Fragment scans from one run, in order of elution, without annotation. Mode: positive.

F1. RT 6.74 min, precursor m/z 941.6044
m_z = [941.601, 939.498, 938.643, 938.490, 937.636, 937.474, 884.609, 877.453, 817.428, 103.037]
rel_int = [100, 14, 6, 24, 10, 14, 7, 9, 6, 8]

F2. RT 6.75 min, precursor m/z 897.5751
m_z = [897.578, 895.593, 895.469, 895.404, 894.623, 893.636, 839.574, 838.447, 837.426, 597.343]
rel_int = [100, 4, 13, 4, 9, 7, 5, 3, 5, 4]

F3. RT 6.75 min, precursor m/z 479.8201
m_z = [479.819, 477.317, 471.811, 369.209, 217.111, 177.112, 166.091, 133.087, 89.060, 87.044]
rel_int = [55, 100, 47, 65, 48, 71, 56, 43, 93, 55]

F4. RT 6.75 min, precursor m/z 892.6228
m_z = [892.617, 839.568, 837.422, 777.387, 177.112, 133.086, 131.072, 119.083, 103.040, 89.058]
rel_int = [100, 16, 12, 8, 14, 14, 8, 9, 8, 10]

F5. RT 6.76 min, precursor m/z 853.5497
m_z = [853.551, 851.440, 850.607, 850.522, 849.598, 797.562, 795.551, 791.412, 491.322, 103.041]
rel_int = [100, 33, 5, 2, 8, 2, 7, 3, 2, 2]

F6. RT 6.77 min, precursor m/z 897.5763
m_z = [897.579, 895.618, 895.465, 894.634, 893.623, 840.588, 839.578, 837.434, 836.454, 173.132]
rel_int = [100, 3, 6, 4, 7, 4, 4, 5, 2, 3]

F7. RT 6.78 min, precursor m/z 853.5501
m_z = [853.550, 851.615, 851.443, 850.597, 849.600, 849.492, 796.552, 795.543, 791.435, 551.323]
rel_int = [100, 1, 22, 5, 6, 2, 3, 6, 1, 2]

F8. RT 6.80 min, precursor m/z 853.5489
m_z = [853.549, 851.441, 850.606, 849.594, 796.547, 795.548, 731.398, 611.353, 551.331, 133.088]
rel_int = [100, 17, 5, 6, 4, 12, 2, 2, 2, 2]

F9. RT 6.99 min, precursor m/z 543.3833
m_z = [349.184, 291.216, 215.146, 175.134, 161.131, 133.086, 118.097, 117.092, 89.059, 81.029]
rel_int = [16, 18, 33, 33, 21, 15, 17, 100, 31, 16]

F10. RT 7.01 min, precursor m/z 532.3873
m_z = [530.855, 233.175, 175.132, 173.080, 164.007, 117.090, 115.077, 108.086, 103.039, 89.063]
rel_int = [25, 27, 23, 17, 18, 100, 25, 17, 31, 28]

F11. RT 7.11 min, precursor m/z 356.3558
m_z = [338.340, 331.298, 310.317, 268.302, 265.250, 253.265, 225.158, 181.168, 132.087, 95.015]
rel_int = [100, 33, 25, 9, 10, 9, 9, 11, 10, 9]

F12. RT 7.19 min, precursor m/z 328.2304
m_z = [328.231, 310.312, 308.231, 284.814, 208.217, 137.133, 125.129, 117.088, 109.091, 95.086]
rel_int = [100, 13, 9, 9, 9, 9, 10, 9, 14, 25]

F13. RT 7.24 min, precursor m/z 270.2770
m_z = [270.280, 263.114, 243.091, 228.235, 168.032, 158.158, 152.071, 125.120]
rel_int = [100, 7, 5, 11, 7, 12, 9, 6]

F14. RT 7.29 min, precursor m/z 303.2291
m_z = [303.227, 301.303, 208.178, 192.187, 179.181, 166.100, 134.102, 133.102, 93.060, 90.065]
rel_int = [100, 10, 10, 10, 15, 9, 10, 8, 9, 9]

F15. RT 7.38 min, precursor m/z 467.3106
m_z = [467.311, 465.324, 351.212, 267.147, 205.097, 177.113, 166.085, 115.072, 89.062, 85.099]
rel_int = [100, 19, 21, 16, 15, 22, 20, 22, 17, 19]

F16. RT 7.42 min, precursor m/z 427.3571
m_z = [427.360, 425.286, 345.276, 343.267, 205.111, 177.091, 166.096, 165.092, 133.094, 97.102]
rel_int = [85, 24, 9, 12, 9, 9, 10, 100, 9, 11]

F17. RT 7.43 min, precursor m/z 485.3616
m_z = [485.355, 425.670, 361.778, 265.168, 206.201, 162.026, 155.069, 147.113, 146.099, 95.086]
rel_int = [100, 9, 9, 17, 11, 17, 12, 13, 12, 9]

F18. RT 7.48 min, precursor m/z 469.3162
m_z = [469.316, 451.384, 439.847, 421.346, 290.288, 255.199, 219.207, 177.109, 176.161, 125.136]
rel_int = [100, 6, 6, 6, 6, 6, 7, 6, 9, 7]

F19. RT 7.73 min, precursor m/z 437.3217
m_z = [437.326, 435.330, 264.281, 259.157, 255.072, 175.137, 116.995, 99.989, 98.984, 80.978]
rel_int = [32, 9, 6, 6, 4, 4, 7, 5, 100, 5]

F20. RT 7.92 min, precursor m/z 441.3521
m_z = [441.352, 439.327, 427.315, 385.343, 326.319, 267.277, 258.193, 203.127, 177.165, 150.136]
rel_int = [100, 22, 10, 9, 14, 15, 8, 9, 10, 13]

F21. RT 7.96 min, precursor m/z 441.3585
m_z = [438.811, 438.492, 422.275, 354.344, 353.336, 177.164, 175.154, 111.116, 95.083, 81.068]
rel_int = [16, 14, 16, 25, 100, 16, 19, 13, 16, 13]

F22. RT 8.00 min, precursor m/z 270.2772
m_z = [270.279, 268.307, 252.261, 173.098, 158.153, 135.117, 97.101, 83.086]
rel_int = [100, 4, 5, 4, 5, 4, 12, 4]

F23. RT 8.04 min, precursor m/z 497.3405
m_z = [494.369, 492.372, 437.345, 349.257, 194.098, 158.129, 151.095, 133.085, 98.984, 83.085]
rel_int = [59, 83, 67, 61, 57, 98, 65, 63, 100, 78]

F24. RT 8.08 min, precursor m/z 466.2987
m_z = [466.301, 464.286, 427.358, 341.285, 339.256, 299.059, 233.085, 175.157, 126.022, 109.101]
rel_int = [100, 13, 12, 16, 13, 13, 13, 12, 13, 15]

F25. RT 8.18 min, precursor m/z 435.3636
m_z = [433.300, 312.298, 311.296, 214.985, 178.116, 152.104, 133.088, 116.994, 98.984, 83.086]
rel_int = [4, 9, 26, 2, 3, 2, 3, 10, 100, 2]

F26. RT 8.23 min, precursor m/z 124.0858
m_z = [124.087, 107.086, 83.061]
rel_int = [100, 6, 4]

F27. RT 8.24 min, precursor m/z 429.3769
m_z = [429.371, 427.305, 219.134, 205.120, 177.132, 166.096, 165.091, 163.108, 138.100, 121.099]
rel_int = [100, 23, 18, 19, 10, 12, 42, 20, 9, 10]

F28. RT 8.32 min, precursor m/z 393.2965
m_z = [393.301, 391.302, 342.335, 209.105, 190.132, 149.023, 145.079, 123.120, 113.136, 97.101]
rel_int = [100, 11, 7, 8, 7, 35, 7, 10, 7, 11]

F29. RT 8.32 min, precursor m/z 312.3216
m_z = [312.326, 272.891, 268.334, 237.128, 228.228, 224.245, 102.091, 85.028]
rel_int = [100, 5, 8, 9, 5, 5, 6, 5]

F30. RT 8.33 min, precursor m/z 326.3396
m_z = [326.342, 324.260, 317.753, 285.296, 284.295, 256.263, 198.136, 111.115, 98.983, 95.013]
rel_int = [100, 6, 11, 8, 7, 7, 8, 12, 15, 8]

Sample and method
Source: Homo sapiens
MS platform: maXis impact HD
Material: stool (fecal swab)
Extract: 90% ethanol-water
Method: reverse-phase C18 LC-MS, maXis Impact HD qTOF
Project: American Gut Phase 1 - Metabolomics
Keywords: human, stool, fecal, metabolome
